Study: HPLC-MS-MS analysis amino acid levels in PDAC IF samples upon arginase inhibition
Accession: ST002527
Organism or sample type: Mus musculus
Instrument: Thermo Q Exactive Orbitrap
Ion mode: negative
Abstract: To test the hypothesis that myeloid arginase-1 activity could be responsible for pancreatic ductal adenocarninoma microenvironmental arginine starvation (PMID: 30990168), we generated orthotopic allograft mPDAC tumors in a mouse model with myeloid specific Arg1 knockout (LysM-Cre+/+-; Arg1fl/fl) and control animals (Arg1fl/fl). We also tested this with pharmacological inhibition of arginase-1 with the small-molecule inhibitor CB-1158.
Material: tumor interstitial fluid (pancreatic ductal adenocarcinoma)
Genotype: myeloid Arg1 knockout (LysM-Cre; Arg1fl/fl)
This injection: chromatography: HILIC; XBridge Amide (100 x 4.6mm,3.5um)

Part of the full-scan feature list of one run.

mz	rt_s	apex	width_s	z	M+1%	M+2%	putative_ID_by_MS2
119.0171	267	8.8e5	39	1	4	4
217.0031	268	3.7e6	21	1	6	1
162.8941	268	1.5e6	13	-	-	-
128.0354	268	1.4e6	19	-	-	-	C5H6NO3-
89.0247	270	1.1e7	9	-	-	-
156.9909	271	7.4e6	78	-	-	-
130.0874	271	2.1e6	247	-	-	-
65.0145	271	1.9e6	16	-	-	-
89.0247	274	1.1e7	15	-	-	-
61.9883	274	1.6e6	9	-	-	-
126.9051	276	6.3e6	34	-	-	-
60.0172	277	3.2e6	8	-	-	-
129.0558	280	7.7e6	13	-	-	-
116.0718	286	1.4e6	389	-	-	-	C5H10NO2-
89.0247	287	1.0e7	35	-	-	-
61.9883	293	3.8e6	6	-	-	-
155.0019	296	1.0e6	21	-	-	-
134.8948	299	1.9e6	13	-	-	-
60.0171	301	3.3e6	9	-	-	-
65.0145	305	1.7e6	5	-	-	-
60.0171	307	3.4e6	7	-	-	-
128.0354	307	1.3e6	12	-	-	-	C5H6NO3-
88.0407	307	9.6e5	15	-	-	-
61.9883	311	5.3e6	19	-	-	-
60.0171	311	3.6e6	7	-	-	-
134.8948	312	4.7e6	12	-	-	-
155.0019	312	1.1e6	19	-	-	-
60.0172	315	3.5e6	6	-	-	-
65.0145	315	1.9e6	9	-	-	-
61.0180	317	2.4e6	19	-	-	-
128.0354	317	1.4e6	7	-	-	-
236.0048	320	7.7e6	28	1	6	2
61.9883	321	8.2e6	18	-	-	-
89.0247	321	6.1e6	6	-	-	-
146.9661	321	2.4e6	47	-	-	-
134.8948	323	6.6e6	15	-	-	-
136.8918	323	2.2e6	24	-	-	-
254.9817	324	3.1e6	37	1	5	4
89.0247	326	5.9e6	16	-	-	-
210.9830	327	2.6e6	30	-	-	-
233.0303	329	7.0e6	26	1	8	1
129.0195	329	3.7e6	26	1	5	1
128.0355	329	1.3e6	18	-	-	-	C5H6NO3-
416.0224	329	1.2e6	31	1	10	4
165.0922	330	2.2e6	7	1	8	-
265.0749	330	1.2e6	9	1	8	-
385.2001	332	1.7e7	5	1	17	5
213.1497	332	3.4e6	5	1	12	-
215.1653	332	2.0e6	5	1	11	-
248.0800	332	9.2e5	7	2	28	-
297.1346	332	8.6e5	7	-	-	-
129.0558	333	6.3e7	6	1	7	1
187.1341	333	6.1e6	6	1	11	-
351.2182	333	5.3e6	6	1	21	2
60.0171	333	3.9e6	19	-	-	-
303.0723	333	2.8e6	8	1	12	2
202.0511	333	2.7e6	6	1	9	-
61.0180	333	2.5e6	20	-	-	-
65.0145	333	2.1e6	22	-	-	-
188.9517	333	8.4e5	6	-	-	-
185.1184	333	8.3e5	7	1	10	-
135.0123	339	1.3e7	9	1	4	4
261.1375	339	4.1e6	9	1	11	29
65.0145	339	2.2e6	4	-	-	-
285.1820	339	2.0e6	11	1	13	1
133.9919	339	1.2e6	10	-	-	-
309.0287	339	1.2e6	9	1	11	4
88.0407	340	8.9e5	7	-	-	-
89.0248	342	6.0e6	6	-	-	-
89.0247	344	6.2e6	17	-	-	-
289.0565	344	3.5e6	20	1	12	2
88.0407	344	9.4e5	7	-	-	-
115.0401	346	1.2e7	17	1	6	1
60.0171	346	3.6e6	13	-	-	-
149.0609	347	2.1e6	16	1	9	-
242.1762	347	1.6e6	14	1	12	-
374.2220	350	1.6e6	16	1	20	29
135.0453	352	4.2e6	17	1	8	-
188.0718	352	2.5e6	16	1	10	-
254.9817	352	1.0e6	16	1	6	4
125.0357	353	7.4e6	15	1	5	-
159.1027	357	2.9e6	15	1	8	-
487.3058	363	3.9e6	16	1	24	26
60.0171	365	3.4e6	6	-	-	-
60.0171	369	3.7e6	25	-	-	-
61.0180	369	2.4e6	75	-	-	-
80.9171	369	2.0e6	4	-	-	-
88.0407	369	9.5e5	22	-	-	-
111.0200	370	1.1e7	4	-	-	-
78.9191	370	2.5e6	6	-	-	-
89.0247	372	6.9e6	7	-	-	-
65.0145	372	1.8e6	38	-	-	-
80.9171	373	6.3e6	5	-	-	-
121.0295	373	2.5e6	16	1	8	-
241.0830	373	1.1e6	13	1	9	-
277.0597	375	2.3e6	12	1	11	30
301.1042	375	8.6e5	13	1	10	-
89.0247	376	9.7e6	10	-	-	-
321.0095	376	3.4e6	9	1	10	96
128.0354	376	1.4e6	55	-	-	-	C5H6NO3-
252.9354	378	1.1e7	17	1	6	98
111.0200	379	8.4e7	12	1	5	-
80.9171	379	1.3e7	11	-	-	-
78.9191	379	1.3e7	13	-	-	-
131.0714	381	2.5e6	10	1	6	-
134.8947	381	1.4e6	4	-	-	-
204.0666	381	1.1e6	10	1	13	-
465.1663	382	1.9e7	7	1	17	3
261.0437	382	1.6e6	6	-	-	-
172.0980	382	1.5e6	7	1	8	-
155.0019	382	1.3e6	101	-	-	-
88.0407	382	1.0e6	13	-	-	-
270.9458	383	1.4e6	13	1	6	92
130.0874	385	2.2e6	142	-	-	-
89.0247	386	1.4e7	11	-	-	-
217.0031	386	4.0e6	46	1	5	-
119.0350	386	3.6e6	85	-	-	-
306.9936	386	1.9e6	7	1	9	104
227.0674	386	8.8e5	7	1	9	-
87.0090	386	8.6e5	16	-	-	-
263.0440	388	2.7e6	10	1	9	27
291.0722	392	2.9e6	7	1	10	-
87.0090	395	8.4e7	13	1	4	1
117.0558	395	1.6e7	9	1	5	-
131.0714	395	3.0e6	10	1	5	-
61.9883	395	1.4e6	7	-	-	-
178.0511	396	3.5e6	9	1	8	-
125.0244	396	1.3e6	9	1	5	-
261.0251	398	2.7e7	13	1	10	2
89.0247	399	1.6e7	10	-	-	-
65.0145	399	1.5e6	19	-	-	-
173.0092	402	2.5e7	16	1	6	1
142.9986	402	2.4e7	20	1	5	1
279.0358	402	2.3e7	10	1	10	2
191.0198	402	4.2e6	22	1	6	-
278.0518	402	3.1e6	10	1	8	2
85.0299	402	2.5e6	9	1	3	12
89.0246	403	1.6e7	7	-	-	-
99.0087	403	9.3e6	16	1	4	1
111.0088	403	4.6e6	17	1	4	-
208.9859	405	2.7e7	37	1	6	32
129.0194	405	8.9e6	20	1	5	1
112.9881	405	2.3e6	17	1	4	-
347.0259	405	1.7e6	13	1	13	3
226.0125	406	5.9e6	23	1	6	31
190.0359	406	2.5e6	17	1	7	1
365.0366	406	1.0e6	13	1	11	-
233.0302	408	4.8e6	16	1	7	2
71.0139	408	1.9e6	22	1	4	-
254.0153	408	9.8e5	17	1	6	-
88.0406	411	9.4e5	33	-	-	-
89.0247	414	1.9e7	6	-	-	-
156.9909	414	9.6e6	88	1	4	7
141.0170	415	1.5e7	20	1	4	1
60.0171	415	3.6e6	14	-	-	-
166.0180	415	2.9e6	11	1	4	4
295.0671	415	9.5e5	6	-	-	-
135.0313	416	5.6e7	10	1	6	4
112.0517	418	1.6e6	10	1	4	-
65.0145	418	9.6e5	10	-	-	-
144.0666	418	9.1e5	10	1	7	-
226.9964	419	8.0e7	9	1	7	32
89.0247	419	2.0e7	10	-	-	-
103.0400	419	5.7e6	14	1	3	-
134.8948	419	4.0e6	6	-	-	-
60.0171	419	3.3e6	9	1	1	-
279.0389	419	2.5e6	7	1	10	30
136.8916	419	1.1e6	6	-	-	-
171.0081	421	2.3e6	7	1	6	33
108.9019	421	1.9e6	6	-	-	-
145.0143	421	1.3e6	9	1	4	-
85.0299	421	1.2e6	11	-	-	-
92.9280	422	1.6e6	19	-	-	-
110.8990	422	1.3e6	25	-	-	-
124.9914	425	1.3e6	7	-	-	-
124.9915	430	1.5e6	11	1	2	14
89.0247	431	5.1e7	15	-	-	-
125.0011	433	1.3e6	8	-	-	-
70.9461	433	8.6e5	11	-	-	-
117.0193	434	5.1e6	13	1	4	1
145.0507	434	3.0e6	13	1	5	-
133.0521	436	2.6e6	13	-	-	-
61.9882	436	2.4e6	12	-	-	-
94.9905	436	8.3e5	15	-	-	-
157.0367	437	2.6e7	6	1	4	-
128.0354	437	2.4e7	16	1	5	1
142.0510	437	1.4e6	18	1	6	-
208.9347	437	1.3e6	6	-	-	-
94.9251	437	1.3e6	24	-	-	-
114.0309	437	1.2e6	6	-	-	-
126.9982	437	8.8e5	7	-	-	-
185.0223	437	8.7e5	6	-	-	-
226.9964	439	3.0e7	7	1	6	31
221.0123	439	2.1e7	15	-	-	-
267.0734	439	1.6e7	7	1	10	-
303.0503	439	1.3e7	6	1	10	31
293.0334	439	7.3e6	4	1	7	-
129.0194	439	6.5e6	7	1	5	-
191.0198	439	6.3e6	6	1	7	34
132.0125	439	6.1e6	7	1	3	4
208.9858	439	6.1e6	7	-	-	-
173.0092	439	4.6e6	7	1	5	-
300.0395	439	4.4e6	7	1	8	4
87.0091	439	3.8e6	33	-	-	-
147.0300	439	3.6e6	7	1	5	-
298.9897	439	3.0e6	6	-	-	-
99.0086	439	2.2e6	7	-	-	-
108.9019	439	2.0e6	19	-	-	-
210.9829	439	1.9e6	9	1	6	-
226.0124	439	1.8e6	7	-	-	-
129.0557	439	1.5e6	38	1	7	-
60.0170	439	1.4e6	9	-	-	-
111.0087	439	1.3e6	7	-	-	-
89.0012	439	1.0e6	6	-	-	-
101.0243	439	9.0e5	10	-	-	-
223.0089	439	8.5e5	4	-	-	-
151.0262	440	7.8e7	10	1	5	-
218.1034	440	1.2e7	9	1	8	-
206.0459	440	8.4e6	6	1	9	-
203.0826	440	2.5e6	7	1	9	-
201.0576	440	2.2e6	9	1	9	-
134.8947	440	2.0e6	15	-	-	-
187.0025	440	1.7e6	10	-	-	-
141.0169	440	1.7e6	9	-	-	-
242.0225	440	1.3e6	7	-	-	-
190.0721	440	1.2e6	7	-	-	-
152.0233	440	9.7e5	10	-	-	-
156.9909	440	9.1e5	7	-	-	-
187.0486	440	8.5e5	7	-	-	-
103.0400	441	6.4e7	14	1	4	1
125.0011	441	1.4e7	6	1	3	31
174.0990	441	8.1e6	10	-	-	-
164.0718	441	7.4e6	10	1	9	-
254.0801	441	3.5e6	9	1	10	32
171.0276	441	1.2e6	13	-	-	-
89.0246	443	1.6e9	8	1	3	1
137.1045	443	8.2e6	6	-	-	-
162.9571	443	1.7e6	13	-	-	-
197.8080	443	1.2e6	7	-	-	-
187.0420	444	8.8e7	14	1	6	6
186.0456	444	2.1e7	14	1	7	27
130.0510	444	5.2e6	10	1	6	-
201.0384	444	4.3e6	8	1	6	-
195.8109	444	1.1e6	8	-	-	-
71.0139	444	1.1e6	17	-	-	-
151.0301	444	1.0e6	7	-	-	-
222.0161	444	9.5e5	13	-	-	-
179.0562	446	1.0e7	8	1	6	-
89.0468	446	5.3e6	8	-	-	-
89.1127	446	4.0e6	10	-	-	-
217.0120	446	3.3e6	10	1	7	5
146.9831	446	2.2e6	13	-	-	-
88.9360	446	2.0e6	10	-	-	-
88.6349	446	9.3e5	14	-	-	-
89.4166	446	9.0e5	11	-	-	-
89.0246	448	1.6e9	8	1	3	1
199.0379	450	1.1e7	11	1	5	15
241.0846	450	2.5e6	14	1	10	-
253.0928	450	2.0e6	10	1	10	-
157.0118	450	1.2e6	18	-	-	-
115.0207	450	1.0e6	14	-	-	-
89.0311	451	1.3e6	16	-	-	-
89.0479	453	2.5e6	10	-	-	-
209.0666	453	2.0e6	10	1	10	-
160.0615	453	1.6e6	9	1	8	-
91.0037	453	1.4e6	13	-	-	-
223.0823	454	2.1e6	14	1	8	-
130.0873	457	2.6e7	27	1	6	-
152.9959	457	8.4e5	10	-	-	-
137.1045	458	2.1e7	16	-	-	-
148.0437	458	1.5e6	4	1	12	-
116.0353	460	2.9e6	14	1	5	-
75.0089	463	6.8e6	6	1	3	1
256.0593	463	3.8e6	8	1	7	31
127.0013	463	3.2e6	14	-	-	-
258.0748	463	1.9e6	8	1	10	32
142.9752	463	1.4e6	24	1	3	8
141.0170	464	7.7e6	8	-	-	-
243.0621	464	8.3e5	10	1	9	-
154.0576	465	1.9e7	11	1	0	4
148.0438	465	1.0e7	11	-	-	-
119.0350	465	5.0e6	34	-	-	-
131.0350	465	1.9e6	11	1	6	-
187.0380	465	1.6e6	11	1	6	34
75.0089	467	1.2e7	11	1	2	1
151.0612	468	2.9e6	13	1	4	4
146.0459	470	9.1e6	10	1	6	-
217.0030	470	1.6e6	24	1	7	-
302.0518	470	1.3e6	10	1	12	-
141.0170	471	1.0e7	8	1	4	-
320.0626	471	1.5e6	11	1	13	-
128.0354	473	4.9e7	11	1	5	-	C5H6NO3-
156.9909	473	5.3e6	14	-	-	-
134.0492	473	1.3e6	11	-	-	-
116.0717	474	2.0e7	4	-	-	-	C5H10NO2-
89.0247	475	2.1e8	6	1	6	-
75.0089	475	3.6e6	11	-	-	-
146.0823	475	1.1e6	10	1	9	-
190.0939	477	1.0e7	10	-	-	-
130.0874	477	9.0e6	75	-	-	-
180.0667	477	6.8e6	10	-	-	-
137.1045	477	5.8e6	20	-	-	-
222.1347	477	1.9e6	10	1	10	-
89.0247	478	2.4e8	18	1	0	-
116.0717	478	5.1e7	11	1	5	-	C5H10NO2-
122.0856	478	2.5e7	13	-	-	-
121.0822	478	9.1e5	11	-	-	-
286.9779	481	1.3e6	14	-	-	-
124.0073	483	4.1e8	13	1	0	4
249.0220	483	3.1e7	11	1	3	8
125.0106	483	9.0e6	13	-	-	-
105.0193	483	6.2e6	10	1	3	-
125.0068	483	2.6e6	13	-	-	-
79.9574	483	1.8e6	11	-	-	-
125.0044	483	1.3e6	11	-	-	-
287.0521	483	1.3e6	8	1	11	-
300.0395	487	3.6e6	9	1	8	4
165.0194	487	1.5e6	13	1	10	-
316.0346	487	1.1e6	13	1	11	-
135.0300	488	3.1e7	9	1	3	1
226.9964	488	5.9e6	11	1	5	27
60.0172	488	2.5e6	6	1	3	-
311.0620	488	2.3e6	7	1	11	-
327.0570	488	1.4e6	9	1	10	-
175.0248	490	1.0e8	11	1	7	1
245.0431	490	2.7e6	10	1	7	3
114.0560	491	3.0e7	13	1	5	-
120.0699	491	1.2e7	13	-	-	-
85.0298	491	5.4e6	4	-	-	-
173.0092	491	2.0e6	13	1	6	14
351.0571	491	1.3e6	9	1	15	-
208.9858	491	1.1e6	13	-	-	-
181.0718	493	5.6e6	12	1	6	-
131.0350	493	4.4e6	14	1	4	-
321.0465	493	1.9e6	7	1	14	-
71.0139	493	1.4e6	7	-	-	-
305.0514	493	8.6e5	6	-	-	-
85.0299	494	1.3e7	9	1	4	-
304.0709	494	9.5e5	10	1	10	-
217.0483	495	1.1e6	13	-	-	-
129.0194	497	5.9e7	10	1	6	1
167.0212	497	2.0e7	9	1	5	-
161.0456	497	1.4e7	11	1	6	1
125.0179	497	4.2e6	10	1	4	3
228.0812	497	1.9e6	10	1	9	5
61.0180	497	1.8e6	50	-	-	-
145.0143	497	1.4e6	12	1	6	-
179.0562	498	3.7e7	13	1	6	1
215.0329	498	2.7e7	10	1	6	32
239.0772	498	8.7e6	13	1	8	-
119.0350	498	8.0e6	17	1	4	1
101.0243	498	7.5e6	16	1	4	-
191.0198	498	6.4e6	13	1	6	1
113.0245	498	5.0e6	11	1	6	-
71.0139	498	4.2e6	9	1	3	-
143.0350	498	3.6e6	14	1	6	-
269.0877	498	3.0e6	11	1	9	2
165.0406	498	2.6e6	11	1	6	-
295.0672	498	2.0e6	7	1	11	-
225.0616	498	1.2e6	13	1	11	-
149.0455	498	1.0e6	14	1	5	-
115.0037	500	5.5e6	10	1	4	-
188.0566	500	1.3e6	10	1	7	-
73.0296	501	7.9e6	6	-	-	-
89.0247	503	1.2e8	14	1	3	-
103.0036	503	1.2e6	16	-	-	-
195.0511	504	6.6e7	13	1	6	1
117.0227	504	1.0e6	14	-	-	-
156.9909	505	4.9e6	29	1	4	1
88.0407	505	3.8e6	6	-	-	-
155.0018	505	1.7e6	60	1	2	5
75.0089	507	1.0e6	46	-	-	-
89.0222	507	9.0e5	24	-	-	-
117.0193	508	1.4e8	14	1	4	1
73.0296	508	1.0e7	10	1	3	-
60.0171	508	2.8e6	23	1	2	2
99.0086	510	2.3e6	14	-	-	-
89.0436	510	8.4e5	4	-	-	-
147.0299	511	2.1e7	9	1	5	1
174.0408	511	1.1e7	9	1	5	1
92.0476	511	4.8e6	6	-	-	-
108.0124	511	1.9e6	10	-	-	-
220.1190	511	1.7e6	10	1	8	-
88.0407	513	6.6e7	6	1	3	-
130.0511	513	5.3e6	11	1	5	-	C5H8NO3-
130.0622	514	1.9e7	11	1	4	2
92.0476	514	6.2e6	7	-	-	-
133.0078	514	9.8e5	11	-	-	-
88.0407	517	6.8e7	9	1	2	-
387.1654	517	2.9e6	9	1	9	-
133.0088	517	1.9e6	11	-	-	-
118.0510	520	2.1e7	16	1	4	1
173.0092	520	1.8e7	11	1	5	1
85.0298	520	2.4e6	11	1	5	-
111.0087	520	1.1e6	13	1	6	-
133.0142	521	2.5e8	23	1	5	1
316.1169	521	2.6e7	13	1	9	2
123.0615	521	1.3e7	14	-	-	-
115.0037	521	1.3e7	24	1	4	1
74.0248	521	8.3e6	6	-	-	-
